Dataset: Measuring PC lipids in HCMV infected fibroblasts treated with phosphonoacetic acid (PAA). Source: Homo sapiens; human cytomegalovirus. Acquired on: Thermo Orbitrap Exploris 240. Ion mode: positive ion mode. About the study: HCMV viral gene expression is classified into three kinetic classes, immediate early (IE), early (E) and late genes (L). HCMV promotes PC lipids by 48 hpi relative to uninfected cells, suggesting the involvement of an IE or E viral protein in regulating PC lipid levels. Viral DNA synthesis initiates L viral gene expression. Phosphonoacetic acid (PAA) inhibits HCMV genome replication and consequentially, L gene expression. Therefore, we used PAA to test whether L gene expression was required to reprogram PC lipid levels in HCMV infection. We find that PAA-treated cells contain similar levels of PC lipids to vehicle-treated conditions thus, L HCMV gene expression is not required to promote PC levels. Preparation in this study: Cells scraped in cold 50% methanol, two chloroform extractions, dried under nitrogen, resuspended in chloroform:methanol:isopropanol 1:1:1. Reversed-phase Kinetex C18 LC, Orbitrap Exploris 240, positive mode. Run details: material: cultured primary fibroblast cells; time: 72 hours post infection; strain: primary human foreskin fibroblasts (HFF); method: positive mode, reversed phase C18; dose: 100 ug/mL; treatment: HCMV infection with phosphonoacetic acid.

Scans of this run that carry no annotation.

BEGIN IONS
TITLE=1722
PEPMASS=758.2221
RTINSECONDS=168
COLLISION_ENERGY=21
97.9034 26
124.9440 23
131.9692 27
149.0448 81
201.0701 21
221.0843 69
225.0427 55
239.0953 41
241.7736 21
274.7470 23
281.0502 159
295.1027 29
299.0615 260
341.0183 80
355.0701 93
359.0289 136
373.0644 26
415.0361 143
429.0883 120
433.4330 27
503.1063 101
571.9512 22
758.2208 999
END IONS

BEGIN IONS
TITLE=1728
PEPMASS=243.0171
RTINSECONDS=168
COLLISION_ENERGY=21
129.9625 148
150.8398 140
188.0638 153
203.0851 999
243.0173 156
END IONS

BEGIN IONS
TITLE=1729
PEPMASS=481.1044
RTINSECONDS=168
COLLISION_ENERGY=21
64.0604 397
80.9482 435
326.2929 385
332.9584 999
339.2525 385
343.1965 397
364.9841 481
454.9492 398
476.3347 507
END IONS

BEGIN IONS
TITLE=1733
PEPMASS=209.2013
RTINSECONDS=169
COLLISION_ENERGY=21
53.9238 23
95.0856 32
111.0805 26
125.0961 31
127.1234 24
131.0493 39
135.1168 58
139.1121 25
149.0238 30
153.1269 49
167.1433 26
209.2015 999
END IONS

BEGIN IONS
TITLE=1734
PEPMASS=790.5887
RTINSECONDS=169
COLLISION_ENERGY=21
98.9272 117
113.0413 111
117.0910 148
152.1666 110
161.0032 124
175.1337 127
203.0853 999
391.8259 118
411.3028 108
703.5217 115
790.5876 871
END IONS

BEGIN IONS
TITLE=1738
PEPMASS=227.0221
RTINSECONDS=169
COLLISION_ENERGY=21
93.0378 60
102.1277 142
110.0358 60
167.0196 88
169.1344 72
183.0138 85
183.8934 66
185.0297 152
197.0296 225
210.1850 114
215.0401 999
END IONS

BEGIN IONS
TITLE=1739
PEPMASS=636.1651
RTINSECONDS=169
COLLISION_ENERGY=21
76.9862 179
77.0269 198
112.0101 191
203.0854 999
252.8760 197
496.4456 225
END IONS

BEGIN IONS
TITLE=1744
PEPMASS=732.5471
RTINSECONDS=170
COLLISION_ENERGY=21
109.9632 83
117.0912 249
175.1332 107
184.0737 100
349.7749 88
510.9783 80
546.1973 76
682.6003 83
732.5459 999
END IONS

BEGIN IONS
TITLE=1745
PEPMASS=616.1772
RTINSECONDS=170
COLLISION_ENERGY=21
80.9948 33
104.0014 41
110.0678 33
616.1759 999
END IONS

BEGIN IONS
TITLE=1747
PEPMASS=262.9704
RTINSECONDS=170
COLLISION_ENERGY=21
146.8558 213
262.9704 999
END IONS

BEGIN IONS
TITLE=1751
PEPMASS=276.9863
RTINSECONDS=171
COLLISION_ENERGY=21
57.0699 229
103.0697 145
221.1167 230
234.1857 175
235.1693 298
262.9701 365
276.9859 999
END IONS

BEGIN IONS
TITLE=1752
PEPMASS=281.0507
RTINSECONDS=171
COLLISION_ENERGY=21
52.1295 370
58.5581 331
75.3672 335
146.7710 350
159.2326 319
192.4178 333
209.4267 334
258.1612 393
281.0507 999
END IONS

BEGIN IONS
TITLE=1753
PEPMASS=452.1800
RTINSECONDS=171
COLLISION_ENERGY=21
102.1282 904
131.1317 886
154.9254 999
163.1330 901
164.9680 910
198.1177 883
END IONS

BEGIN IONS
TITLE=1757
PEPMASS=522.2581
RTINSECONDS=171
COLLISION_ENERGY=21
56.6694 850
60.1590 765
68.9376 756
72.6174 999
73.2149 918
107.1886 730
151.7051 794
265.8779 916
266.3069 837
END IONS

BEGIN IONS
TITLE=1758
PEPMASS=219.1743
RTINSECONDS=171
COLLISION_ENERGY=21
94.9650 43
129.8514 39
149.0599 44
175.9031 39
199.8046 43
203.0858 251
219.1743 999
END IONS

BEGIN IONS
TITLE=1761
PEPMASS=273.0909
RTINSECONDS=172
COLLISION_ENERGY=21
273.0909 999
273.1855 14
273.2210 6
END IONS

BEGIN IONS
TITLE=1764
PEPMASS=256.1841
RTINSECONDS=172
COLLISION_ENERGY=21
80.9478 46
194.0093 135
203.0851 113
256.1842 999
END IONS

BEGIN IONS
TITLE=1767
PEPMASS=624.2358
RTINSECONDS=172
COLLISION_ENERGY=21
67.0014 570
73.9064 491
96.1201 576
203.0857 999
322.9510 593
346.3445 542
470.6652 528
END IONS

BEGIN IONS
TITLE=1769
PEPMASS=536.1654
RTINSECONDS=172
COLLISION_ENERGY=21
107.0200 433
174.0607 418
186.0802 464
203.0851 740
214.7674 490
281.0507 831
287.3218 504
299.0620 655
322.2174 510
415.0360 639
536.1629 999
END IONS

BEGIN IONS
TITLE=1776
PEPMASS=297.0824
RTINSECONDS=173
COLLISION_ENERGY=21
136.8740 139
168.7977 133
188.9350 153
281.0508 999
287.0313 134
297.0821 727
END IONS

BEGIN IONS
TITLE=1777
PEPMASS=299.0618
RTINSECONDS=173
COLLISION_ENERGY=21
58.9204 339
61.9711 292
281.0503 432
283.0483 402
299.0609 999
END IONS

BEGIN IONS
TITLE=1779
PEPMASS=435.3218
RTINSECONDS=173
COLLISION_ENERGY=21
75.9538 310
120.0690 257
134.1648 240
239.9782 259
302.2752 279
318.9426 999
332.9585 332
360.9882 362
412.3420 262
END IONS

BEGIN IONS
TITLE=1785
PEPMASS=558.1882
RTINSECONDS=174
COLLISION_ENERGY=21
90.9415 773
168.8714 852
217.7637 894
233.2451 765
288.8714 864
362.3483 999
498.9295 934
500.2131 825
512.9503 853
END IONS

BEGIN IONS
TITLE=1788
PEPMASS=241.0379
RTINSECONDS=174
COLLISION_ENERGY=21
101.0847 228
102.1278 999
134.0482 228
227.0218 302
241.0381 779
END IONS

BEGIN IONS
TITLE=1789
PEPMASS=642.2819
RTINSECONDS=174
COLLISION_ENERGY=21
80.9479 999
102.1269 611
345.7031 693
549.4557 878
END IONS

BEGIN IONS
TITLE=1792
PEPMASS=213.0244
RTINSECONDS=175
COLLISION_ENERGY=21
69.9066 41
88.9026 41
183.0138 254
201.0244 999
213.0245 122
END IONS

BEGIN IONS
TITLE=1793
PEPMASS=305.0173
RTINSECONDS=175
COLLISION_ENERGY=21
63.0128 90
85.9173 81
91.0543 196
119.0652 114
212.2370 371
260.9911 259
291.0014 699
305.0172 999
END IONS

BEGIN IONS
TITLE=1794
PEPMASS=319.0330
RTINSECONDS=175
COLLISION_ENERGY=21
50.0454 112
60.0444 123
63.9016 103
123.9766 123
201.0686 95
275.0067 429
305.0175 873
319.0324 999
END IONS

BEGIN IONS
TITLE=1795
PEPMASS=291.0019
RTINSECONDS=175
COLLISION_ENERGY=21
59.0515 97
80.9478 161
175.9635 100
221.1543 119
249.1861 172
260.9918 134
267.7366 92
276.9861 626
291.0022 999
END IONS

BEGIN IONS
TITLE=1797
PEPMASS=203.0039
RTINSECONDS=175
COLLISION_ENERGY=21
66.9098 85
78.9920 76
161.0964 194
188.9875 104
203.0040 999
END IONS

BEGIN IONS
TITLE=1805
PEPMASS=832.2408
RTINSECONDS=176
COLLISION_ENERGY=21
149.0445 94
221.0850 102
239.0956 74
281.0507 94
299.0611 136
355.0698 465
359.0276 70
557.0445 63
690.7465 48
733.0457 57
832.2399 999
END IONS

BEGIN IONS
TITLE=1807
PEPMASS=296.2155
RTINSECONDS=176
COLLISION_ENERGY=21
67.9617 50
68.0317 46
80.9481 53
101.9829 55
125.1074 148
207.1856 381
211.9365 51
218.1162 52
281.0511 79
296.2157 999
END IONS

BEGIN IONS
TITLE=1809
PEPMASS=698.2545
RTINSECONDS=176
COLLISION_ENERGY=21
73.9485 146
175.1470 156
221.0846 414
225.0430 233
239.0945 225
295.1040 441
369.1229 201
414.4722 149
599.5228 177
659.3170 153
698.2547 999
END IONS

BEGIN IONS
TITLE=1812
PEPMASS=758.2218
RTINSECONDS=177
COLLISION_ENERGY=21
149.0447 92
167.0553 29
170.8864 25
221.0848 75
225.0428 47
233.1338 25
239.0956 34
255.8031 25
256.8477 25
281.0511 156
299.0620 330
304.1961 26
341.0185 93
355.0692 165
359.0271 147
384.1523 25
391.2551 29
415.0359 181
429.0881 149
503.1078 101
656.3199 28
758.2215 999
END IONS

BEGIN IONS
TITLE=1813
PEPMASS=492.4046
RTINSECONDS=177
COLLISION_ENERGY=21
54.9022 82
57.0504 84
99.0755 95
102.1277 999
180.9915 95
184.0734 393
213.2238 87
247.0027 92
365.9955 88
492.4011 83
END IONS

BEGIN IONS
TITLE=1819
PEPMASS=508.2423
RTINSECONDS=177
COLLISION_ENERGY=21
69.4178 835
72.7220 929
85.2050 692
85.5114 768
87.3075 762
95.9371 766
151.3438 761
332.8996 999
END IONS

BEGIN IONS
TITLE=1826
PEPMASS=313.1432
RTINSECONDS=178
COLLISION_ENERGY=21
63.0831 169
80.9479 289
82.9449 190
89.8949 170
91.0543 178
203.0855 999
281.0510 232
299.0615 779
END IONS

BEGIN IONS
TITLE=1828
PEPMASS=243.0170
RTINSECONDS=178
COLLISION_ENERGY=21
61.8977 841
93.1134 904
130.1620 855
209.1183 796
232.0578 989
243.0170 999
END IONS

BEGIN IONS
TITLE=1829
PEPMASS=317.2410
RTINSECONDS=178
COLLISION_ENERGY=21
65.9876 968
66.9127 967
87.9901 971
228.0966 999
END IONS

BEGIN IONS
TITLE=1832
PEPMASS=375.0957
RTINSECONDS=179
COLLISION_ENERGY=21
69.0607 41
144.0010 44
179.9087 39
272.9910 44
276.9863 319
291.0019 999
309.0125 76
356.3765 43
375.0958 524
END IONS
